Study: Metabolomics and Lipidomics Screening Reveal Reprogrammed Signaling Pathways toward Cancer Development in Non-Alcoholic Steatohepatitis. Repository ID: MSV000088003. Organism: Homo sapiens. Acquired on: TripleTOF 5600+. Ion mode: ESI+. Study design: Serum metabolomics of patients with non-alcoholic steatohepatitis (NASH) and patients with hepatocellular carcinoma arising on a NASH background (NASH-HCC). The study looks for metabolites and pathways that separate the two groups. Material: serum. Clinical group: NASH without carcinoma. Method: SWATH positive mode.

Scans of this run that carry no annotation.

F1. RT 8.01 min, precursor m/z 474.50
89.060, 0.193
133.086, 0.357
177.111, 0.185
221.136, 0.070
341.018, 0.060
376.256, 0.091
394.263, 0.097
445.255, 0.146
452.315, 0.112
453.209, 0.107
454.285, 0.086
459.278, 1.000
460.283, 0.393
461.284, 0.114

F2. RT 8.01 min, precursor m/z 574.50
527.352, 0.534
543.300, 0.704
544.310, 0.364
545.364, 0.776
556.348, 0.592
557.271, 0.347
560.328, 1.000
561.326, 0.382
563.379, 0.970
564.370, 0.659
565.281, 0.895
566.305, 0.795
570.361, 0.734
571.365, 0.376

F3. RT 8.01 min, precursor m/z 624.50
403.162, 0.161
445.251, 0.402
574.294, 0.425
601.333, 0.527
602.339, 0.204
603.792, 1.000
604.293, 0.827
604.796, 0.397
605.305, 0.211
610.357, 0.490
611.360, 0.187
614.783, 0.465
615.287, 0.437
622.773, 0.341

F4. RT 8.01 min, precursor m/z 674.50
445.253, 0.419
574.296, 0.440
642.394, 0.430
645.334, 1.000
646.333, 0.421
649.890, 0.300
650.387, 0.316
651.276, 0.345
652.812, 0.373
653.316, 0.351
654.384, 0.610
655.393, 0.316
656.404, 0.305
670.355, 0.441

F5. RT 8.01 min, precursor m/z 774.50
752.305, 0.503
752.808, 1.000
753.308, 0.699
753.813, 0.209
754.311, 0.055
755.312, 0.089
755.813, 0.060
763.297, 0.135
763.798, 0.109
764.300, 0.060
768.849, 0.121
769.348, 0.098
771.785, 0.055
772.286, 0.057

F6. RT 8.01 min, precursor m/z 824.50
416.251, 0.101
445.254, 0.110
574.298, 0.114
645.332, 0.195
758.419, 0.124
759.850, 0.112
760.347, 0.114
808.833, 0.658
809.333, 0.998
809.837, 1.000
810.338, 0.436
819.827, 0.343
820.330, 0.294
820.832, 0.136

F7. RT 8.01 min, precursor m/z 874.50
808.823, 0.417
851.306, 0.474
852.528, 0.423
855.486, 0.516
857.786, 1.000
858.283, 0.715
858.782, 0.528
860.496, 0.915
861.506, 0.436
864.023, 0.426
864.465, 0.878
864.531, 0.440
865.461, 0.956
868.510, 0.525

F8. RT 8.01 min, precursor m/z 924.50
902.498, 0.153
905.492, 1.000
906.500, 0.643
907.493, 0.219
907.549, 0.303
908.478, 0.173
908.558, 0.193
910.513, 0.141
913.849, 0.175
914.185, 0.333
914.504, 0.255
919.556, 0.267
920.573, 0.164
921.514, 0.386

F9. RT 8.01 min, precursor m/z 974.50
733.330, 1.000
733.829, 0.993
734.329, 0.504
744.321, 0.412
744.823, 0.317
752.306, 0.420
752.813, 0.308
919.574, 0.192
951.401, 0.361
959.549, 0.592
960.539, 0.290
965.570, 0.220
971.555, 0.408
972.566, 0.369

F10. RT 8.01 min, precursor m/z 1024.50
733.328, 0.073
752.307, 0.069
808.829, 0.213
809.335, 0.217
809.837, 0.100
1001.551, 0.065
1003.533, 0.135
1004.564, 0.065
1005.532, 0.129
1006.540, 0.063
1019.564, 0.067
1020.512, 1.000
1021.512, 0.576
1022.515, 0.233

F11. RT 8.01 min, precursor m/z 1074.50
808.834, 1.000
809.338, 0.710
809.839, 0.333
819.832, 0.240
820.332, 0.240
1054.575, 0.317
1056.584, 0.697
1057.600, 0.362
1058.600, 0.320
1060.641, 0.508
1061.647, 0.316
1070.611, 0.545
1071.617, 0.374
1072.598, 0.326

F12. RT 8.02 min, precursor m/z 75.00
53.001, 0.132
53.038, 0.067
54.000, 0.026
55.053, 0.046
56.049, 0.029
58.028, 0.027
58.064, 0.049
59.049, 1.000
60.048, 0.062
61.035, 0.186
63.028, 0.028
69.044, 0.143
70.065, 0.037
72.079, 0.052

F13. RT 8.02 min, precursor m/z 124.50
58.066, 0.544
59.050, 0.430
59.073, 0.197
65.039, 0.234
70.066, 0.201
73.066, 0.141
77.039, 0.172
81.072, 0.131
91.055, 0.135
108.077, 0.151
116.072, 0.121
118.087, 1.000
121.030, 0.160
121.087, 0.156

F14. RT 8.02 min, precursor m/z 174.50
84.959, 0.266
86.095, 0.248
91.052, 0.404
105.069, 0.274
120.083, 0.261
128.106, 0.270
133.066, 0.250
135.043, 0.386
149.023, 0.827
152.073, 0.267
157.087, 0.291
162.112, 1.000
163.044, 0.509
170.103, 0.377

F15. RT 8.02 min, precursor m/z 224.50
69.071, 0.298
91.053, 0.273
129.069, 0.374
134.060, 0.369
147.079, 0.275
149.023, 0.942
158.029, 0.285
159.065, 0.519
165.056, 0.344
173.089, 0.243
188.071, 0.296
205.158, 1.000
219.177, 0.343
220.184, 0.473

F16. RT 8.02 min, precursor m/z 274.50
57.069, 0.027
98.060, 0.086
121.028, 0.033
124.076, 0.055
149.023, 1.000
150.027, 0.112
180.138, 0.135
205.086, 0.064
223.101, 0.024
225.074, 0.026
259.131, 0.025
265.193, 0.172
266.192, 0.025
267.137, 0.022

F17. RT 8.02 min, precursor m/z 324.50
171.107, 0.121
249.171, 0.128
283.178, 0.122
289.122, 0.177
301.137, 0.307
304.207, 0.237
305.120, 0.131
305.184, 0.878
306.185, 0.167
307.182, 0.172
314.141, 0.174
317.110, 0.232
321.159, 1.000
322.159, 0.203

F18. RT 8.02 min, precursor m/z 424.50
103.021, 0.020
145.068, 0.050
147.047, 0.104
189.095, 0.031
191.073, 0.022
365.201, 0.145
366.204, 0.050
376.260, 0.028
394.271, 0.029
415.255, 0.026
416.252, 1.000
417.258, 0.315
418.253, 0.087
419.253, 0.020

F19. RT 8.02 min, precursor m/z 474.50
89.060, 0.172
133.085, 0.379
177.112, 0.235
221.137, 0.088
376.258, 0.110
394.269, 0.135
445.116, 0.092
445.254, 0.217
452.316, 0.117
453.209, 0.130
454.283, 0.085
459.278, 1.000
460.283, 0.388
461.282, 0.109

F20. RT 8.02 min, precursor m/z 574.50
527.357, 0.353
543.299, 0.624
544.315, 0.443
545.362, 0.757
546.370, 0.230
556.344, 0.427
560.325, 0.646
561.330, 0.284
563.381, 1.000
564.369, 0.539
565.286, 0.631
566.320, 0.514
570.354, 0.328
571.357, 0.319

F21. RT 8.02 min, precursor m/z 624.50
445.250, 0.384
574.295, 0.462
601.338, 0.566
602.341, 0.318
603.793, 1.000
604.293, 0.788
604.796, 0.347
605.312, 0.262
610.359, 0.450
611.361, 0.222
614.374, 0.217
614.783, 0.505
615.286, 0.480
622.771, 0.394

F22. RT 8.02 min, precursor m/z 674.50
445.252, 0.410
574.291, 0.385
641.891, 0.390
642.396, 0.543
645.331, 1.000
646.336, 0.413
649.891, 0.343
650.396, 0.418
652.810, 0.437
654.377, 0.475
655.393, 0.260
656.404, 0.300
660.872, 0.256
670.360, 0.351

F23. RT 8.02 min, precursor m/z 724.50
187.070, 0.178
242.077, 0.210
389.130, 0.263
445.249, 0.652
446.257, 0.149
543.167, 0.179
561.179, 0.197
574.293, 0.648
575.295, 0.214
632.302, 0.191
645.328, 1.000
646.332, 0.492
690.239, 0.180
708.247, 0.278

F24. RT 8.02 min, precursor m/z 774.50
752.307, 0.695
752.808, 1.000
753.311, 0.965
753.812, 0.167
754.310, 0.073
755.311, 0.118
755.810, 0.084
763.300, 0.195
763.801, 0.156
764.300, 0.081
768.849, 0.157
769.350, 0.135
771.290, 0.126
771.788, 0.076

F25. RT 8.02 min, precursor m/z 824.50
416.252, 0.262
445.252, 0.133
574.295, 0.145
645.331, 0.224
758.414, 0.144
759.848, 0.130
760.347, 0.155
808.831, 1.000
809.333, 0.947
809.834, 0.959
810.336, 0.298
819.823, 0.440
820.325, 0.403
820.827, 0.201

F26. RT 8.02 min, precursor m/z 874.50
808.824, 0.362
852.519, 0.739
854.482, 0.497
857.787, 0.650
858.279, 0.389
858.475, 0.388
858.794, 0.348
860.004, 0.339
860.498, 0.424
862.483, 0.474
863.534, 0.340
864.024, 0.369
864.481, 1.000
866.484, 0.350

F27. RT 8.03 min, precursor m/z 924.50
902.526, 0.156
905.489, 1.000
906.490, 0.641
907.486, 0.190
907.557, 0.306
908.486, 0.219
909.473, 0.210
910.497, 0.177
913.852, 0.173
914.193, 0.301
914.515, 0.324
919.550, 0.195
921.513, 0.301
921.847, 0.167

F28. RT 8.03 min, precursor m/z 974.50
733.332, 1.000
733.830, 0.920
734.329, 0.324
744.321, 0.281
950.567, 0.238
951.405, 0.474
952.469, 0.249
954.519, 0.234
959.552, 0.865
960.550, 0.409
961.533, 0.454
965.575, 0.278
971.555, 0.484
972.561, 0.281

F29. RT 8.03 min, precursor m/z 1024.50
733.333, 0.083
733.835, 0.055
744.320, 0.062
808.833, 0.199
809.329, 0.160
809.830, 0.063
1001.553, 0.100
1003.554, 0.152
1005.533, 0.148
1006.546, 0.089
1017.571, 0.091
1020.512, 1.000
1021.514, 0.523
1022.509, 0.203

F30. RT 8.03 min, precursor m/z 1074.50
808.837, 1.000
809.335, 0.947
809.839, 0.487
827.814, 0.471
828.319, 0.339
1055.587, 0.414
1056.610, 0.786
1057.605, 0.631
1058.615, 0.341
1060.632, 0.614
1063.613, 0.335
1070.619, 0.751
1071.630, 0.468
1072.608, 0.479
